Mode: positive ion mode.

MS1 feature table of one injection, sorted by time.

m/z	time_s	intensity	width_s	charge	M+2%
641.576	1049	3.9e1	4	-	-
700.664	1049	3.3e1	5	-	-
675.644	1049	3.3e1	3	-	-
539.538	1049	3.2e1	4	-	-
627.569	1049	3.0e1	6	-	-
482.465	1049	2.9e1	5	-	-
484.491	1049	1.8e1	5	-	-
647.632	1049	3.8e1	5	-	-
520.481	1049	3.0e1	4	-	-
545.482	1049	2.9e1	4	-	-
653.593	1049	2.7e1	6	-	-
129.987	1049	1.6e1	9	-	-
408.380	1049	9.1e0	6	-	-
601.533	1050	4.4e1	12	-	-
534.495	1050	4.3e1	19	-	-
574.533	1050	4.1e1	3	-	-
546.503	1050	3.6e1	11	-	-
547.494	1050	3.3e1	10	-	-
585.524	1050	3.0e1	4	-	-
508.487	1050	2.7e1	12	-	-
528.560	1050	2.4e1	4	-	-
544.478	1050	1.9e1	4	-	-
503.426	1050	1.5e1	4	-	-
475.399	1050	1.3e1	3	-	-
501.418	1050	1.2e1	6	-	-
633.617	1050	5.0e1	9	-	-
614.558	1050	4.9e1	8	-	-
579.557	1050	4.4e1	3	-	-
656.604	1050	3.8e1	8	-	-
537.519	1050	3.8e1	9	-	-
611.640	1050	3.3e1	5	-	-
586.541	1050	3.2e1	4	-	-
507.463	1050	2.4e1	4	-	-
516.453	1050	1.4e1	3	-	-
591.565	1051	4.8e1	3	-	-
549.520	1051	3.9e1	6	-	-
530.458	1051	1.8e1	4	-	-
686.656	1051	4.3e1	3	-	-
563.537	1051	4.3e1	4	-	-
575.533	1051	4.1e1	7	-	-
730.690	1051	3.9e1	6	-	-
651.652	1051	3.5e1	4	-	-
527.428	1051	1.7e1	4	-	-
696.655	1052	3.8e1	7	-	-
273.171	1052	3.4e1	4	-	-
599.526	1052	3.2e1	4	-	-
749.764	1052	1.8e1	3	-	-
449.370	1052	1.4e1	6	-	-
483.472	1052	1.4e1	4	-	-
548.518	1052	5.0e1	7	-	-
588.542	1052	4.0e1	4	-	-
265.969	1052	3.6e1	7	-	-
522.498	1052	3.5e1	4	-	-
572.517	1052	3.2e1	3	-	-
521.483	1052	2.8e1	4	-	-
519.468	1052	2.5e1	6	-	-
136.026	1052	2.1e1	11	-	-
623.626	1053	5.1e1	4	-	-
643.585	1053	4.2e1	4	-	-
657.598	1053	3.4e1	9	-	-
722.680	1053	3.3e1	4	-	-
413.273	1053	3.1e1	5	-	-
506.467	1053	2.9e1	6	-	-
496.485	1053	2.6e1	7	-	-
556.586	1053	2.3e1	7	-	-
705.723	1053	2.2e1	4	-	-
443.342	1053	1.1e1	4	-	-
595.588	1053	4.7e1	6	-	-
679.695	1053	3.4e1	4	-	-
617.592	1054	3.8e1	5	-	-
529.447	1054	2.5e1	5	-	-
702.680	1054	4.7e1	3	-	-
561.511	1054	4.0e1	6	-	-
509.488	1054	2.3e1	7	-	-
518.465	1054	2.2e1	8	-	-
750.774	1054	1.9e1	5	-	-
682.651	1055	3.7e1	4	-	-
129.991	1055	2.4e1	11	-	-
501.864	1055	9.1e0	4	-	-
112.092	1055	2.2e1	4	-	-
685.634	1055	2.0e1	3	-	-
146.157	1055	1.9e1	3	-	-
540.541	1056	4.9e1	6	-	-
745.708	1056	2.0e1	4	-	-
116.111	1056	1.9e1	5	-	-
569.476	1056	1.5e1	3	-	-
130.162	1056	1.0e1	4	-	-
141.142	1056	4.0e1	4	-	-
744.742	1056	3.0e1	6	-	-
145.986	1056	2.7e1	6	-	-
581.569	1057	4.3e1	3	-	-
585.514	1057	3.4e1	3	-	-
687.658	1057	3.3e1	3	-	-
273.169	1057	3.1e1	5	-	-
215.125	1057	1.8e1	8	-	-
118.126	1057	1.5e1	5	-	-
362.926	1057	4.4e1	6	-	-
217.107	1057	2.8e1	10	-	-
530.844	1057	2.1e1	9	-	-
495.471	1057	2.0e1	8	-	-
661.634	1058	4.5e1	13	-	-
716.685	1058	4.4e1	4	-	-
728.709	1058	3.0e1	4	-	-
401.938	1058	2.1e1	4	-	-
673.900	1058	1.0e1	6	-	-
668.640	1058	5.0e1	4	-	-
575.522	1058	4.1e1	8	-	-
710.659	1058	3.7e1	3	-	-
714.668	1058	3.3e1	3	-	-
517.455	1058	2.7e1	5	-	-
756.713	1058	2.6e1	3	-	-
469.937	1058	2.6e1	6	-	-
406.327	1058	1.7e1	5	-	-
565.546	1059	4.9e1	6	-	-
611.625	1059	3.6e1	4	-	-
510.497	1059	3.4e1	11	-	-
634.880	1059	3.0e1	5	-	-
102.093	1059	2.2e1	13	-	-
577.551	1059	5.0e1	12	-	-
567.561	1059	3.9e1	6	-	-
698.663	1059	3.4e1	9	-	-
566.895	1059	3.1e1	5	-	-
673.634	1059	2.9e1	9	-	-
129.993	1059	2.7e1	6	-	-
509.474	1059	2.2e1	5	-	-
627.568	1060	4.1e1	5	-	-
654.692	1060	2.1e1	4	-	-
477.415	1060	1.4e1	8	-	-
686.648	1060	4.6e1	8	-	-
561.511	1060	4.5e1	5	-	-
547.499	1060	3.7e1	4	-	-
508.481	1060	3.5e1	7	-	-
586.539	1060	3.1e1	8	-	-
542.573	1060	2.6e1	3	-	-
704.688	1061	4.9e1	2	1	-
651.667	1061	4.3e1	4	-	-
522.497	1061	4.1e1	8	-	-
748.753	1061	2.2e1	5	-	-
746.755	1061	2.1e1	6	-	-
170.100	1061	1.3e1	3	-	-
546.498	1061	4.3e1	15	-	-
519.466	1061	3.1e1	4	-	-
391.296	1061	1.8e1	4	-	-
481.442	1061	1.5e1	4	-	-
250.180	1061	9.8e0	6	-	-
647.631	1062	4.9e1	7	-	-
520.484	1062	3.3e1	8	-	-
701.667	1062	3.1e1	11	-	-
518.470	1062	3.0e1	8	-	-
740.695	1062	2.1e1	10	-	-
713.694	1062	1.4e1	4	-	-
768.715	1062	1.4e1	5	-	-
575.533	1062	4.3e1	7	-	-
510.504	1062	3.7e1	3	-	-
671.636	1062	3.0e1	4	-	-
584.612	1062	2.7e1	4	-	-
453.421	1062	1.4e1	4	-	-
462.853	1062	1.3e1	3	-	-
548.516	1063	4.9e1	9	-	-
574.527	1063	4.9e1	6	-	-
659.601	1063	4.6e1	4	-	-
688.663	1063	4.6e1	6	-	-
526.542	1063	4.4e1	7	-	-
534.496	1063	4.3e1	6	-	-
273.173	1063	4.1e1	5	-	-
523.498	1063	3.9e1	14	-	-
718.701	1063	3.8e1	7	-	-
498.492	1063	2.8e1	4	-	-
758.739	1063	2.5e1	4	-	-
513.419	1063	1.4e1	6	-	-
365.889	1063	1.3e1	5	-	-
805.776	1063	9.1e0	4	-	-
614.546	1063	4.3e1	8	-	-
657.607	1063	4.2e1	7	-	-
573.504	1063	3.5e1	12	-	-
714.670	1063	3.4e1	4	-	-
571.485	1063	3.2e1	4	-	-
505.443	1063	2.5e1	5	-	-
529.443	1063	2.3e1	5	-	-
766.723	1063	2.0e1	6	-	-
528.554	1063	1.7e1	5	-	-
157.086	1063	7.2e0	2	-	-
586.527	1064	3.8e1	6	-	-
685.632	1064	3.1e1	4	-	-
683.614	1064	2.5e1	2	-	-
490.432	1064	1.6e1	6	-	-
524.515	1064	4.9e1	9	-	-
553.548	1064	4.6e1	11	-	-
656.598	1064	4.4e1	5	-	-
519.474	1064	3.6e1	4	-	-
512.521	1064	3.5e1	4	-	-
681.600	1064	2.4e1	5	-	-
491.425	1064	2.2e1	3	-	-
733.633	1064	1.9e1	6	-	-
656.624	1065	3.7e1	5	-	-
557.481	1065	3.1e1	7	-	-
509.484	1065	2.9e1	3	-	-
506.468	1065	2.7e1	3	-	-
492.453	1065	2.5e1	4	-	-
401.937	1065	1.2e1	4	-	-
